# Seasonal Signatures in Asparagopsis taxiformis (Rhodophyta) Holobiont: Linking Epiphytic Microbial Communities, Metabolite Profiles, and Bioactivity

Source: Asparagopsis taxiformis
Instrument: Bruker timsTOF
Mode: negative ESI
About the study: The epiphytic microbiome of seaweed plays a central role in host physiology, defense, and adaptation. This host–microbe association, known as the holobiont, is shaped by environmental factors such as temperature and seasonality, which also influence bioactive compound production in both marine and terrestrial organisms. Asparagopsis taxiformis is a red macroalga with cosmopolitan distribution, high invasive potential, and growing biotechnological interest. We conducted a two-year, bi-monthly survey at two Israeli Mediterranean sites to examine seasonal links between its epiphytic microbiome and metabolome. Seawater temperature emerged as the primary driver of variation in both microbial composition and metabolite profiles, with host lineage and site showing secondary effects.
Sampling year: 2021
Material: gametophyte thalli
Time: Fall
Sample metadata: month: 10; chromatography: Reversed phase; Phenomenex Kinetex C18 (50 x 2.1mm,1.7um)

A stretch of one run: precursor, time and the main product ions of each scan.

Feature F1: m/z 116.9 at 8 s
100.9 (100), 116.9 (62)

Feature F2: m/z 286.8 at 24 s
117.0 (42), 143.0 (100), 156.0 (19)

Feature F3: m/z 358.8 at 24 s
178.9 (19), 204.9 (81), 205.9 (20), 206.9 (100), 214.9 (24)

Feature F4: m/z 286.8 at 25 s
100.0 (5), 104.0 (4), 117.0 (66), 118.0 (7), 142.0 (7), 143.0 (100), 144.0 (23), 204.0 (5), 205.0 (25)

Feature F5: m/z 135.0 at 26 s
135.0 (100)

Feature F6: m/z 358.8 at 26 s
125.0 (19), 126.9 (35), 160.9 (43), 162.9 (25), 204.9 (69), 206.9 (100), 224.8 (22)

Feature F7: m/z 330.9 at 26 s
126.9 (100), 141.0 (4), 203.0 (8)

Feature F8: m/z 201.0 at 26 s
127.0 (100)

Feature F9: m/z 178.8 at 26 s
178.8 (100)

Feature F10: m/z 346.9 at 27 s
126.9 (100)

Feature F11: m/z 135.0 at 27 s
135.0 (100)

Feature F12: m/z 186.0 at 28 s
126.9 (100)

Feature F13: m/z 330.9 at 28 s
126.9 (100)

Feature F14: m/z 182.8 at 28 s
182.8 (100)

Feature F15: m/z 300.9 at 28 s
111.0 (7), 112.0 (5), 113.0 (20), 115.0 (7), 116.0 (6), 117.0 (8), 125.0 (6), 126.9 (100), 127.0 (90), 128.0 (18), 129.0 (42), 139.0 (50), 140.0 (6), 141.0 (11), 155.0 (8), 157.0 (25), 157.0 (5), 159.0 (46), 160.0 (5), 174.8 (56), 193.0 (6), 201.0 (53), 202.0 (7), 203.0 (27), 203.0 (5), 204.0 (7), 219.0 (7)

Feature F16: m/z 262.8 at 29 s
126.9 (100), 218.8 (51), 220.8 (7)

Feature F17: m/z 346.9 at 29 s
126.9 (100)

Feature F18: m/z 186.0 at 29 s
126.9 (100)

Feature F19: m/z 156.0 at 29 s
139.0 (100)

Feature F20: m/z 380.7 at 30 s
126.9 (100), 380.7 (13)

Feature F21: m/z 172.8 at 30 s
101.1 (5), 111.1 (7), 128.9 (99), 172.8 (100), 173.2 (4)

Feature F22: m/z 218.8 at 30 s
126.9 (16), 172.8 (100), 174.8 (63)

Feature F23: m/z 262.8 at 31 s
126.9 (100), 218.8 (50), 220.8 (6)

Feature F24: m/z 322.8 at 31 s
105.0 (7), 125.0 (4), 126.9 (100), 172.8 (12), 174.8 (5), 218.8 (12)

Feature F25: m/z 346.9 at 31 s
126.9 (100)

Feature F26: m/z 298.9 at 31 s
111.0 (8), 113.0 (10), 116.9 (6), 126.9 (100), 127.0 (90), 129.0 (42), 139.0 (12), 151.0 (6), 157.0 (44), 159.0 (17), 171.1 (6), 172.8 (49), 173.0 (6), 174.8 (24), 183.0 (7), 201.0 (34), 202.0 (10), 216.8 (9), 218.8 (8), 255.2 (8), 280.9 (6), 280.9 (6)

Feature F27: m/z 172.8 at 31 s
128.9 (100), 129.0 (5), 139.9 (6), 158.0 (9), 158.2 (9), 162.2 (5), 172.8 (98), 173.0 (6), 173.1 (6)

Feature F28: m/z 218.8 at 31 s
126.9 (18), 172.8 (100), 174.8 (63)

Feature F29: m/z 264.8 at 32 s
126.9 (100), 220.8 (58)

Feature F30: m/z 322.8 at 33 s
126.9 (100), 172.8 (7), 218.8 (20), 226.8 (6), 260.1 (4)

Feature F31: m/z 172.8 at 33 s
128.9 (27), 130.0 (14), 172.8 (100)

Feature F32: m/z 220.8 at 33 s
126.9 (100), 174.8 (7), 220.8 (6)

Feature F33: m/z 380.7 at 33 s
126.9 (100), 380.7 (14)

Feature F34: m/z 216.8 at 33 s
126.9 (6), 170.8 (39), 172.8 (100), 174.8 (45)

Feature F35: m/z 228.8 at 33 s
120.9 (18), 126.9 (100), 228.8 (24)

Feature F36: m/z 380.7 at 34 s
126.9 (100), 380.7 (52)

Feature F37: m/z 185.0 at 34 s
125.0 (52), 126.0 (51), 126.9 (61), 140.0 (100), 184.8 (81)

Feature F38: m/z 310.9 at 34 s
126.9 (100), 172.8 (7), 266.8 (48)

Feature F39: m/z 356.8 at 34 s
126.9 (100), 137.0 (31), 161.0 (24), 204.9 (45)

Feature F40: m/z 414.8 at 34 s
105.0 (36), 126.9 (100), 223.1 (15)
